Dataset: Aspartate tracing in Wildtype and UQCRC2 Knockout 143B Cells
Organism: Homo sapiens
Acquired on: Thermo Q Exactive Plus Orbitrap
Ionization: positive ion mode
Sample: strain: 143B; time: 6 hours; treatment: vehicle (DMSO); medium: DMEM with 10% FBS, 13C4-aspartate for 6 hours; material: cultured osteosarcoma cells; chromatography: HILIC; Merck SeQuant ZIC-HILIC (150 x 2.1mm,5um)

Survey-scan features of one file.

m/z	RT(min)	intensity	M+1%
399.137	8.09	4.5e5	-
79.022	8.14	7.2e6	-
110.071	8.14	1.6e6	-
257.976	8.14	4.4e5	-
170.058	8.16	5.6e6	-
130.050	8.16	1.3e6	-
72.081	8.16	7.0e5	-
86.060	8.21	7.8e5	-
132.077	8.24	9.8e7	5
90.055	8.24	4.4e6	4
110.071	8.24	2.5e6	-
129.066	8.24	2.5e6	7
133.074	8.24	1.1e6	-
309.129	8.24	6.9e5	15
248.035	8.24	5.4e5	-
170.057	8.26	1.1e7	5
156.077	8.26	6.1e6	-
123.055	8.26	3.3e6	-
131.053	8.26	2.9e6	-
130.159	8.26	1.7e6	-
348.070	8.26	9.9e5	-
72.081	8.26	9.8e5	-
114.066	8.26	8.5e5	-
83.061	8.26	7.0e5	-
332.561	8.26	6.6e5	22
171.149	8.28	7.2e6	-
664.115	8.28	4.0e6	29
101.071	8.28	2.2e6	-
343.164	8.28	5.8e5	-
84.045	8.31	2.8e7	5
147.069	8.31	8.1e5	-
84.045	8.33	6.0e7	2
74.097	8.33	7.2e6	-
157.080	8.36	5.6e5	-
88.076	8.38	7.5e6	-
315.114	8.38	1.1e6	14
151.048	8.38	8.5e5	-
152.032	8.38	6.3e5	-
147.076	8.40	2.7e8	6
130.050	8.40	2.6e8	6
101.071	8.40	6.1e6	5
169.058	8.40	3.3e6	6
85.048	8.40	2.9e6	4
148.073	8.40	2.2e6	5
185.032	8.40	4.7e5	-
84.042	8.40	4.3e5	-
131.047	8.43	8.5e5	12
102.055	8.45	1.2e6	-
130.042	8.45	5.7e5	-
84.045	8.47	5.5e7	-
147.071	8.47	1.9e6	-
130.046	8.47	1.7e6	6
171.076	8.47	1.3e6	-
130.044	8.47	6.8e5	15
130.036	8.47	4.9e5	-
147.058	8.47	4.6e5	-
148.080	8.50	1.3e7	2
130.045	8.50	1.6e6	6
110.027	8.50	5.6e5	-
85.029	8.50	4.5e5	-
156.077	8.55	6.6e6	-
110.071	8.55	2.6e6	7
130.159	8.55	2.1e6	-
113.107	8.55	1.3e6	7
361.182	8.55	5.3e5	16
88.076	8.57	8.1e6	-
171.149	8.57	7.6e6	-
172.060	8.59	7.2e5	-
126.022	8.62	6.4e6	2
100.112	8.62	1.6e6	-
190.071	8.64	2.3e6	9
330.072	8.64	9.9e5	13
399.144	8.66	3.6e6	16
90.055	8.66	9.5e5	-
104.071	8.66	5.0e5	-
308.091	8.69	3.8e7	10
123.055	8.69	2.9e6	-
86.097	8.69	1.9e6	-
130.159	8.69	1.9e6	-
118.086	8.69	1.4e6	-
179.048	8.69	1.1e6	-
233.059	8.69	4.8e5	-
491.156	8.71	1.1e6	22
311.100	8.71	6.9e5	-
74.097	8.74	6.7e6	-
98.984	8.74	3.2e6	-
184.089	8.74	6.8e5	-
184.054	8.76	9.2e5	-
102.055	8.78	1.7e6	-
582.209	8.78	5.1e5	-
367.139	8.83	1.1e8	11
125.000	8.83	6.2e6	-
185.070	8.83	3.2e6	-
427.105	8.83	1.8e6	-
151.070	8.83	1.2e6	-
339.107	8.83	4.4e5	-
184.073	8.85	8.8e8	6
86.097	8.85	4.2e6	7
98.984	8.85	4.2e6	-
550.204	8.85	2.2e6	26
104.107	8.85	2.0e6	9
102.055	8.88	4.0e6	-
184.066	8.90	5.1e6	-
184.086	8.90	1.3e6	-
166.062	8.90	5.9e5	-
395.160	8.93	1.8e6	13
151.070	8.93	1.7e6	-
148.054	8.93	4.6e5	-
84.045	8.95	1.4e7	6
102.055	8.95	5.2e6	6
184.100	8.95	1.2e6	-
106.050	8.95	7.4e5	-
378.123	8.95	5.1e5	-
389.121	8.95	4.4e5	-
148.060	8.97	6.4e7	6
130.050	8.97	2.6e7	6
133.060	8.97	8.4e5	-
206.055	9.00	1.9e6	-
110.071	9.00	1.5e6	-
222.029	9.00	4.9e5	-
74.097	9.02	7.8e6	-
171.149	9.02	7.0e6	-
262.050	9.02	4.9e6	4
159.076	9.04	5.8e6	7
176.103	9.04	5.0e6	7
119.086	9.04	4.7e5	-
215.154	9.07	1.0e6	-
157.080	9.07	6.4e5	-
113.071	9.07	6.2e5	-
428.036	9.07	5.9e5	-
113.107	9.09	1.4e6	-
88.040	9.09	7.1e5	-
171.149	9.12	7.7e6	-
130.159	9.12	2.2e6	-
110.071	9.12	2.1e6	6
156.077	9.14	5.0e6	-
147.076	9.16	3.9e6	-
134.045	9.16	3.5e6	5
138.058	9.16	1.2e6	-
118.086	9.16	1.2e6	-
116.034	9.16	4.4e5	-
88.076	9.19	9.1e6	-
74.097	9.19	9.1e6	-
79.022	9.19	5.2e6	-
123.055	9.19	3.1e6	-
113.107	9.19	1.5e6	-
212.043	9.24	7.8e6	5
245.113	9.28	1.1e6	13
204.086	9.28	9.4e5	10
138.055	9.28	6.5e5	11
79.022	9.31	5.1e6	-
608.088	9.31	1.1e6	21
123.055	9.33	3.2e6	-
119.086	9.33	4.9e5	-
79.022	9.40	4.8e6	-
74.097	9.45	7.9e6	-
277.139	9.45	1.2e6	12
171.149	9.48	7.7e6	-
156.077	9.48	3.3e6	-
110.071	9.48	1.3e6	-
113.107	9.50	1.5e6	-
123.040	9.50	9.7e5	15
330.072	9.53	5.1e5	12
234.077	9.53	4.6e5	-
123.055	9.60	3.2e6	-
130.050	9.62	2.6e6	-
88.076	9.65	9.4e6	5
74.097	9.65	8.8e6	-
79.022	9.70	4.7e6	-
123.055	9.70	3.5e6	-
113.107	9.70	1.4e6	-
74.097	9.72	9.3e6	-
88.076	9.72	9.0e6	-
144.982	9.74	1.3e6	-
416.860	9.77	6.9e5	8
223.074	9.82	3.0e6	9
88.022	9.84	8.0e5	5
123.055	9.86	3.5e6	-
114.091	9.86	7.9e5	-
74.097	9.89	8.4e6	-
79.022	9.91	4.1e6	-
171.149	9.94	7.9e6	-
130.050	9.96	2.1e6	-
147.076	9.96	1.7e6	-
130.050	10.03	2.0e6	-
147.076	10.03	1.6e6	-
508.002	10.06	1.6e6	13
130.159	10.08	2.1e6	-
186.016	10.13	8.5e5	-
104.107	10.15	3.1e6	6
215.154	10.15	5.4e5	-
118.086	10.18	1.0e6	-
130.050	10.20	1.6e6	-
405.009	10.23	8.4e5	13
123.055	10.25	3.7e6	-
265.111	10.25	8.0e5	13
113.107	10.28	1.5e6	-
88.076	10.30	8.5e6	-
74.097	10.32	8.0e6	-
79.022	10.40	3.8e6	-
156.077	10.40	9.6e5	-
242.642	10.40	6.2e5	-
118.086	10.42	9.8e5	-
74.097	10.45	8.0e6	-
305.098	10.47	9.7e5	12
350.155	10.47	4.3e5	18
171.149	10.49	8.0e6	-
88.076	10.52	9.0e6	-
277.103	10.52	1.1e6	12
144.982	10.54	1.3e6	-
74.097	10.57	8.1e6	-
79.022	10.62	3.4e6	-
74.097	10.64	9.4e6	-
171.149	10.64	7.8e6	-
113.107	10.64	1.8e6	-
203.150	10.64	4.4e5	10
130.159	10.74	2.4e6	-
118.086	10.74	1.1e6	-
88.076	10.79	9.2e6	-
123.055	10.83	3.7e6	-
113.107	10.86	1.5e6	-
171.149	10.88	7.7e6	-
118.086	10.88	1.1e6	-
613.159	10.91	2.5e6	24
146.980	10.91	7.2e5	-
88.076	10.96	1.0e7	-
74.097	10.96	9.2e6	-
144.982	10.98	1.6e6	-
171.149	11.08	7.8e6	-
118.086	11.08	1.1e6	-
74.097	11.10	8.4e6	-
249.071	11.10	5.0e5	10
88.076	11.25	1.0e7	-
123.055	11.25	4.0e6	-
79.022	11.25	3.1e6	-
113.108	11.25	1.7e6	-
322.992	11.27	4.9e5	-
157.079	11.30	4.9e5	-
171.149	11.32	7.9e6	-
118.086	11.37	1.1e6	-
171.149	11.47	8.0e6	-
74.097	11.49	9.2e6	-
215.154	11.56	5.5e5	-
116.071	11.59	4.5e5	6
130.159	11.71	2.4e6	-
113.107	11.73	1.7e6	-
215.154	11.73	4.3e5	-
88.076	11.76	1.0e7	-
74.097	11.78	9.8e6	-
88.076	11.81	1.0e7	-
113.107	11.83	1.8e6	-
118.086	11.83	1.2e6	-
74.097	11.90	9.4e6	-
123.040	11.95	1.1e6	-
131.085	12.00	9.2e5	-
88.076	12.05	1.1e7	-
171.149	12.05	7.9e6	-
123.055	12.05	3.9e6	-
113.107	12.19	1.7e6	-
88.076	12.27	1.1e7	5
74.097	12.27	9.7e6	-
171.149	12.27	8.0e6	-
123.055	12.29	3.8e6	-
75.100	12.41	5.2e5	-
147.113	12.44	2.2e6	-
74.097	12.49	9.5e6	-
88.076	12.53	1.1e7	5
131.086	12.53	9.1e5	-
114.091	12.53	8.0e5	-
123.055	12.58	3.9e6	-
113.108	12.58	1.7e6	-
84.081	12.58	1.4e6	6
246.181	12.58	7.8e5	15
119.086	12.58	5.6e5	-
147.113	12.61	4.1e6	7
130.086	12.61	2.7e6	6
137.071	12.61	1.4e6	-
74.097	12.63	9.8e6	-
100.112	12.68	2.1e6	-
131.085	12.68	9.6e5	-
123.055	12.70	3.9e6	-
88.076	12.78	1.1e7	-
322.076	12.80	2.0e6	13
118.086	12.80	1.1e6	-
344.058	12.80	8.9e5	11
130.159	12.83	2.6e6	-
113.107	12.83	1.8e6	-
74.097	12.85	9.9e6	-
123.055	12.85	4.0e6	-
113.107	12.95	1.8e6	-
137.071	13.00	3.3e7	-
88.076	13.00	1.0e7	-
137.071	13.14	4.4e7	-
171.149	13.14	8.2e6	-
113.107	13.14	1.8e6	-
175.119	13.16	1.3e7	7
171.149	13.24	8.4e6	-
138.074	13.24	3.4e6	3
118.086	13.24	1.1e6	-
75.100	13.24	4.7e5	-
114.091	13.29	8.3e5	-
88.076	13.31	1.0e7	-
74.097	13.41	1.0e7	-
130.159	13.45	2.5e6	-
123.055	13.50	4.2e6	-
74.097	13.53	9.9e6	-
157.079	13.65	4.7e5	-
113.107	13.67	1.9e6	-
171.149	13.72	7.9e6	-
123.055	13.75	4.1e6	-
123.040	13.82	1.2e6	13
74.097	13.84	9.9e6	-
215.154	13.87	4.5e5	18
123.055	13.92	4.3e6	-
118.086	13.92	1.0e6	-
123.040	13.94	1.2e6	-
88.076	13.96	1.1e7	-
171.149	13.96	7.9e6	-
100.112	13.96	2.3e6	-
74.097	14.04	1.0e7	-
123.055	14.09	4.3e6	-
88.076	14.11	1.1e7	5
113.107	14.28	1.8e6	-
74.097	14.30	1.0e7	-
123.055	14.30	4.3e6	-
130.159	14.30	2.6e6	-
74.097	14.45	9.4e6	-
113.107	14.45	1.8e6	-
171.149	14.60	8.0e6	-
113.107	14.60	1.8e6	-
74.097	14.67	9.8e6	-
123.040	14.69	1.1e6	-
118.086	14.69	1.1e6	-
123.055	14.77	4.4e6	-
131.085	14.77	1.0e6	-
130.159	14.79	2.6e6	-
113.107	14.79	1.8e6	-
118.086	14.79	1.1e6	-
171.149	14.82	8.1e6	-
88.076	14.89	1.0e7	-
88.076	14.94	1.1e7	-
130.159	14.94	2.5e6	-
113.107	14.94	2.0e6	-
171.149	15.13	8.2e6	-
123.055	15.20	4.5e6	-
114.091	15.20	9.1e5	-
113.107	15.28	2.0e6	-
88.076	15.30	1.1e7	-
130.159	15.30	2.5e6	-
171.149	15.33	8.1e6	-
215.154	15.35	4.6e5	-
184.073	15.67	3.1e7	-
147.076	15.67	1.9e7	-
130.050	15.67	1.5e7	-
74.097	15.67	1.2e7	-
88.076	15.67	1.2e7	-
123.055	15.67	6.6e6	-
148.060	15.67	4.1e6	-
113.107	15.67	3.4e6	-
137.071	15.67	3.3e6	-
118.086	15.67	2.9e6	6
130.159	15.67	2.9e6	-
84.045	15.67	2.6e6	-
155.154	15.67	2.3e6	9
143.118	15.67	1.1e6	-
116.071	15.67	1.1e6	-
104.107	15.67	8.0e5	-
120.066	15.67	7.2e5	-
102.055	15.67	6.4e5	-
101.108	15.67	6.3e5	-
86.097	15.67	4.9e5	-
175.119	15.67	4.5e5	-
120.102	15.67	4.3e5	-
171.149	15.69	8.4e6	-
74.097	15.76	1.0e7	-
123.055	15.84	4.4e6	-
89.079	15.84	5.3e5	-
74.097	15.96	1.0e7	-
88.076	15.98	1.2e7	-
171.149	15.98	8.1e6	-
118.086	16.05	1.0e6	-
74.097	16.13	1.1e7	-
123.055	16.15	4.6e6	-
74.097	16.27	1.0e7	-
171.149	16.30	8.0e6	-
113.108	16.30	2.1e6	-
74.097	16.42	1.0e7	-
